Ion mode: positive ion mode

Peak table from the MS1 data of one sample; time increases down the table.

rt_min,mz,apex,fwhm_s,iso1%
17.39,469.932,7.3e1,4,-
17.39,570.575,1.0e2,9,-
17.39,642.589,1.0e2,3,-
17.39,670.618,8.9e1,5,-
17.39,732.770,7.1e1,4,-
17.39,558.504,6.9e1,5,-
17.39,717.686,6.8e1,5,-
17.39,517.434,4.3e1,3,-
17.39,1178.743,3.5e1,5,-
17.40,586.530,9.7e1,3,-
17.41,399.323,8.2e1,3,-
17.41,615.546,7.3e1,4,-
17.41,505.453,3.9e1,4,-
17.41,625.485,3.4e1,5,-
17.42,721.727,4.3e1,3,-
17.42,468.451,3.9e1,7,-
17.43,544.490,6.3e1,5,-
17.43,531.460,5.8e1,4,-
17.43,1081.754,2.0e1,5,-
17.44,598.608,1.0e2,4,-
17.44,144.986,8.0e1,10,-
17.44,667.731,5.0e1,4,-
17.44,493.455,3.3e1,3,-
17.45,641.593,8.8e1,4,-
17.45,708.702,8.2e1,4,-
17.47,675.655,9.3e1,4,-
17.48,584.485,4.0e1,4,-
17.49,714.685,7.7e1,5,-
17.49,480.469,5.7e1,3,-
17.50,484.494,6.3e1,5,-
17.50,438.394,2.7e1,4,-
17.52,684.650,9.6e1,7,-
17.52,146.985,5.3e1,5,-
17.52,713.651,4.3e1,7,-
17.53,573.500,5.9e1,4,-
17.54,629.581,9.5e1,9,-
17.54,129.993,5.7e1,14,-
17.55,563.535,1.0e2,12,-
17.55,722.737,6.2e1,6,-
17.56,748.818,2.7e1,3,-
17.56,615.568,1.0e2,6,-
17.56,906.836,8.6e1,11,-
17.56,527.528,8.1e1,6,-
17.56,673.896,7.3e1,8,-
17.56,547.518,7.2e1,3,-
17.56,742.700,5.8e1,6,-
17.57,665.653,1.0e2,3,-
17.57,510.503,1.0e2,6,-
17.57,514.507,5.0e1,3,-
17.57,541.426,3.2e1,3,-
17.58,669.601,5.3e1,6,-
17.59,689.643,6.8e1,4,-
17.59,421.331,5.4e1,6,-
17.61,557.453,3.8e1,3,-
17.61,635.619,9.3e1,5,-
17.61,870.793,6.5e1,4,-
17.63,673.888,7.8e1,6,-
17.63,537.932,7.5e1,6,-
17.63,736.756,4.3e1,4,-
17.64,938.770,4.5e1,5,-
17.66,661.645,9.2e1,3,-
17.66,1212.744,5.0e1,5,-
17.67,655.597,5.9e1,3,-
17.67,1076.882,5.7e1,3,-
17.67,940.800,5.0e1,5,-
17.69,938.744,5.0e1,5,-
17.70,1586.652,7.6e1,8,-
17.70,990.815,5.6e1,5,-
17.70,509.469,5.0e1,7,-
17.71,839.855,6.6e1,3,-
17.71,713.679,3.6e1,6,-
17.72,587.537,8.7e1,5,-
17.72,572.537,7.0e1,5,-
17.72,494.472,5.9e1,6,-
17.72,703.664,5.5e1,7,-
17.72,685.447,4.2e1,4,-
17.72,512.525,7.8e1,5,-
17.72,661.609,6.8e1,4,-
17.72,750.812,3.5e1,3,-
17.73,809.860,8.4e1,5,-
17.73,537.924,6.8e1,5,-
17.73,771.845,6.2e1,5,-
17.74,686.658,1.0e2,10,-
17.74,716.686,8.0e1,8,-
17.75,551.545,9.7e1,3,-
17.75,659.634,9.1e1,6,-
17.75,670.625,7.9e1,5,-
17.75,657.578,5.0e1,4,-
17.76,469.930,8.9e1,15,-
17.76,708.700,5.8e1,5,-
17.76,129.994,3.9e1,4,-
17.77,567.565,9.8e1,5,-
17.77,677.642,6.9e1,4,-
17.77,514.885,4.4e1,5,-
17.77,669.581,3.4e1,4,-
17.77,413.287,4.2e1,3,-
17.77,964.794,3.1e1,4,-
17.78,498.510,6.2e1,3,-
17.80,675.664,7.3e1,4,-
17.82,103.510,8.8e1,3,-
17.84,158.008,5.7e1,4,-
17.84,165.987,4.2e1,3,-
17.85,110.524,1.0e2,14,-
17.85,159.968,9.1e1,7,-
17.86,159.973,9.0e1,9,-
17.87,114.970,4.2e1,2,-
17.87,125.958,1.7e1,4,-
17.88,265.889,1.2e1,3,-
17.88,126.974,4.4e1,4,-
17.88,173.980,2.4e1,5,-
17.89,296.865,6.7e1,2,-
17.90,304.901,6.9e1,3,-
17.91,171.997,9.9e1,4,-
17.91,109.025,4.3e1,8,-
17.91,151.954,3.9e1,3,-
17.92,169.981,5.9e1,4,-
17.94,173.452,1.7e1,4,-
17.94,100.509,2.4e1,8,-
17.94,420.801,2.0e1,5,-
17.94,733.680,1.4e1,5,-
17.95,305.873,4.9e1,9,-
17.95,127.462,1.7e1,5,-
17.97,172.000,9.4e1,8,-
17.97,186.463,3.6e1,6,-
17.97,581.729,2.8e1,5,-
17.98,131.966,2.4e1,3,-
17.98,540.731,1.8e1,3,-
17.99,261.912,5.9e1,4,-
17.99,554.756,1.6e1,6,-
17.99,533.752,2.3e1,6,-
17.99,600.719,1.5e1,4,-
18.00,263.885,4.0e1,6,-
18.00,144.992,3.5e1,4,-
18.00,307.852,1.6e1,4,-
18.01,128.956,8.1e1,4,-
18.01,131.932,1.3e1,5,-
18.02,172.962,4.4e1,3,-
18.02,683.634,2.3e1,3,-
18.02,126.975,2.0e1,4,-
18.02,527.764,1.9e1,9,-
18.03,165.451,9.8e1,13,-
18.03,410.774,3.6e1,4,-
18.03,332.884,2.9e1,6,-
18.05,236.955,7.0e1,6,-
18.05,174.457,2.1e1,7,-
18.06,295.872,1.4e1,5,-
18.06,382.828,1.4e1,3,-
18.07,346.844,1.7e1,5,-
18.10,100.513,2.1e1,5,-
18.10,258.893,8.4e1,14,-
18.10,363.780,1.8e1,4,-
18.10,451.777,1.7e1,7,-
18.10,342.864,1.4e1,4,-
18.11,156.974,3.6e1,4,-
18.11,531.764,3.3e1,5,-
18.11,139.028,1.6e1,3,-
18.12,142.965,5.9e1,4,-
18.13,334.879,7.7e1,6,-
18.13,124.967,8.1e0,4,-
18.14,275.890,2.5e1,6,-
18.14,306.863,1.8e1,4,-
18.14,126.976,1.6e1,5,-
18.15,131.935,1.4e1,3,-
18.16,171.995,5.0e1,4,-
18.16,246.865,3.3e1,4,-
18.16,139.021,1.3e1,5,-
18.17,165.447,4.9e1,3,-
18.18,139.966,6.2e1,6,-
18.19,236.950,4.4e1,5,-
18.20,110.522,1.7e1,3,-
18.21,501.757,6.1e0,5,-
18.21,186.957,9.3e1,4,-
18.23,131.929,1.2e1,5,-
18.24,125.970,9.1e0,5,-
18.26,415.742,1.2e1,4,-
18.26,115.979,7.1e0,7,-
18.27,165.454,4.2e1,7,-
18.27,414.743,2.0e1,5,-
18.27,410.763,1.5e1,6,-
18.27,131.982,1.1e1,4,-
18.28,112.960,1.8e1,3,-
18.28,107.951,8.1e0,4,-
18.29,287.898,3.7e1,5,-
18.29,294.908,6.1e0,4,-
18.31,101.050,8.0e0,6,-
18.33,303.871,1.5e1,5,-
18.34,151.959,1.7e1,4,-
18.35,156.966,2.2e1,5,-
18.35,115.959,6.8e0,5,-
18.36,111.025,4.7e1,8,-
18.36,157.031,5.7e0,6,-
18.37,139.968,6.1e1,5,18
18.37,304.883,1.7e1,4,-
18.37,172.001,1.5e1,5,-
18.37,100.517,7.1e0,4,-
18.38,126.971,1.2e1,4,-
18.38,156.974,1.7e1,5,-
18.38,103.963,8.0e0,4,-
18.38,237.965,5.1e0,4,-
18.39,102.029,5.1e0,3,-
18.40,294.885,5.1e0,5,-
18.41,165.440,1.3e1,5,-
18.43,154.969,3.7e1,4,-
18.44,111.974,1.2e1,5,-
18.44,363.792,6.1e0,4,-
18.44,176.969,3.1e0,7,-
18.45,117.940,1.6e1,3,-
18.45,100.508,1.4e1,3,-
18.45,169.981,7.1e0,7,-
18.45,131.966,7.1e0,6,-
18.46,159.970,3.8e1,11,-
18.46,128.969,2.5e1,3,-
18.47,426.855,9.1e0,3,-
18.47,410.749,3.3e0,4,-
18.48,101.043,8.6e0,4,-
18.49,186.963,6.8e1,8,-
18.49,193.925,6.4e1,11,-
18.50,208.945,6.0e0,5,-
18.51,117.936,2.7e1,4,-
18.51,112.962,1.2e1,3,-
18.52,143.965,6.0e1,3,-
18.52,145.929,1.9e1,4,-
18.53,129.042,9.1e0,6,-
18.54,100.932,9.1e0,5,-
18.56,236.951,1.6e1,3,-
18.56,110.022,1.2e1,3,-
18.56,103.955,4.1e0,5,-
18.57,276.892,1.4e1,4,-
18.58,182.990,5.9e1,6,-
18.58,117.941,2.3e1,6,-
18.58,144.990,1.4e1,3,-
18.58,311.852,3.1e0,4,-
18.59,135.948,2.2e1,4,-
18.60,208.938,6.1e0,4,-
18.60,382.859,5.1e0,5,-
18.60,130.971,9.8e1,13,-
18.61,112.950,8.1e0,5,-
18.62,111.033,2.6e1,3,-
18.62,114.968,1.5e1,7,-
18.64,408.790,9.6e0,4,-
18.65,146.937,2.3e1,6,-
18.67,100.935,1.2e1,5,-
18.68,117.935,2.8e1,6,-
18.68,101.049,1.1e1,3,-
18.68,102.015,6.1e0,6,-
18.70,157.042,8.3e0,3,-
18.70,334.850,7.1e0,5,-
18.71,143.963,5.5e1,7,-
18.71,128.954,2.8e1,10,-
18.72,139.965,4.0e1,5,-
18.72,139.022,1.9e1,5,-
18.72,156.958,9.9e0,4,-
18.76,135.948,3.4e1,9,-
18.76,171.996,5.1e0,4,-
18.76,130.007,8.1e0,4,-
18.77,116.950,6.1e0,7,-
18.78,146.943,2.4e1,3,-
18.78,257.862,2.0e0,4,-
18.78,400.780,2.0e0,3,-
18.79,163.951,2.4e1,4,-
18.79,129.048,1.0e1,4,-
18.79,270.898,5.1e0,3,-
18.79,221.089,3.0e0,6,-
18.80,184.987,1.9e1,5,-
18.80,151.954,8.3e0,3,-
18.81,106.990,8.1e0,5,-
18.81,157.038,7.1e0,5,-
18.81,143.205,2.0e0,3,-
18.81,400.882,2.0e0,4,-
18.82,410.794,6.1e0,5,-
18.83,139.032,1.9e1,5,-
18.83,147.970,6.1e0,4,-
18.84,107.954,2.3e1,5,-
18.84,136.954,1.1e1,9,-
18.84,439.784,3.0e0,3,-
18.85,130.970,6.9e1,8,-
18.87,145.936,4.2e1,5,-
18.87,142.968,2.9e1,4,-
18.87,118.946,6.8e1,43,-
18.88,100.941,6.1e0,7,-
18.88,336.848,3.0e0,3,-
18.89,147.057,9.1e0,4,-
18.89,102.012,5.1e0,5,-
18.90,142.649,3.0e0,4,-
18.90,252.872,3.0e0,5,-
18.90,362.807,2.0e0,3,-
18.91,128.953,3.1e1,7,-
18.91,453.847,3.0e0,6,-
18.92,117.952,1.6e1,4,-
18.92,171.994,4.1e0,4,-
18.94,111.030,2.4e1,8,-
18.94,204.982,2.0e0,3,-
18.95,194.918,3.0e0,3,-
18.96,472.807,3.0e0,4,-
18.97,116.946,7.1e0,4,-
18.97,436.804,5.1e0,4,-
18.97,277.876,2.0e0,3,-
18.98,111.979,5.1e0,4,-
18.98,103.948,4.1e0,4,-
18.98,119.945,4.1e0,2,-
18.99,117.938,3.1e1,10,-
18.99,310.850,9.1e0,4,-
18.99,119.063,6.1e0,5,-
18.99,387.808,3.0e0,4,-
19.00,130.970,5.7e1,3,-
19.00,143.966,4.4e1,9,-
19.00,107.951,2.4e1,10,-
19.00,616.620,3.0e0,2,-
19.01,338.882,1.5e1,4,-
19.01,136.939,5.7e0,4,-
19.01,124.961,3.0e0,3,-
19.03,106.997,8.1e0,3,-
19.03,144.975,6.1e0,5,-
19.03,161.001,3.7e0,4,-
19.04,128.958,2.4e1,5,-
19.04,223.001,3.0e0,5,-
19.04,142.689,2.2e0,4,-
19.05,328.852,3.0e0,4,-
19.06,249.041,5.1e0,5,-
19.07,113.969,3.7e1,4,-
19.08,139.970,3.7e1,10,-
19.08,203.036,5.3e0,4,-
19.09,157.035,9.1e0,4,-
19.09,102.014,5.1e0,6,-
19.09,111.028,1.5e1,4,-
19.09,100.929,1.2e1,4,-
19.10,142.834,3.0e0,4,-
19.11,147.950,5.3e0,8,-
19.12,184.979,1.3e1,4,-
19.12,145.971,1.2e1,4,-
19.12,105.958,9.0e0,4,-
19.13,111.031,2.0e1,4,-
19.14,182.993,2.4e1,3,-
19.14,147.046,6.1e0,6,-
19.15,113.968,4.0e1,4,-
19.15,238.910,5.1e0,4,-
19.15,111.970,3.7e0,4,-
19.17,117.937,3.0e1,11,-
19.18,113.970,3.6e1,4,-
19.19,101.943,4.1e0,4,-
19.20,107.955,2.2e1,8,-
19.20,309.881,2.0e0,4,-
19.23,113.967,3.9e1,13,-
19.23,119.061,8.1e0,5,-
19.23,102.018,4.1e0,7,-
19.24,186.962,5.5e1,4,-
19.24,117.941,2.8e1,7,-
19.24,146.939,2.4e1,5,-
19.24,114.985,1.0e1,9,-
19.24,111.031,9.4e0,4,-
19.24,125.962,4.1e0,4,-
19.24,506.682,2.0e0,5,-
19.25,184.986,1.8e1,7,-
19.25,340.894,3.0e0,4,-
19.25,130.031,3.0e0,4,-
19.25,135.947,5.2e1,5,-
19.25,101.045,9.8e0,7,-
19.26,102.024,4.1e0,4,-
19.27,193.933,1.3e1,4,-
19.27,144.991,3.0e0,3,-
19.27,306.889,2.0e0,5,-
19.28,195.912,5.2e0,4,-
19.28,271.907,3.0e0,6,-
19.29,107.957,2.9e1,6,-
19.29,303.095,4.1e0,4,-
19.30,144.957,4.1e0,3,-
19.31,139.971,2.9e1,10,-
19.31,106.989,6.1e0,3,-
19.33,128.945,1.4e1,4,-
19.35,139.028,1.4e1,4,-
19.35,114.976,1.4e1,6,-
19.35,213.927,8.4e0,2,-
19.36,137.962,5.1e0,3,-
19.37,146.948,3.0e1,4,-
19.37,111.027,1.9e1,9,-
19.37,107.064,2.0e0,6,-
19.38,103.967,2.0e0,4,-
19.39,114.074,3.0e0,2,-
19.40,118.949,5.6e1,2,-
19.40,188.919,3.0e0,4,-
19.42,117.933,3.1e1,5,-
19.42,119.959,6.1e0,7,-
19.42,386.805,3.0e0,3,-
19.42,143.969,3.6e1,7,-
19.42,101.046,5.2e0,6,-
19.43,117.937,2.9e1,7,-
19.43,129.047,6.1e0,5,-
19.43,304.900,3.0e0,5,-
19.47,147.058,7.9e0,4,-
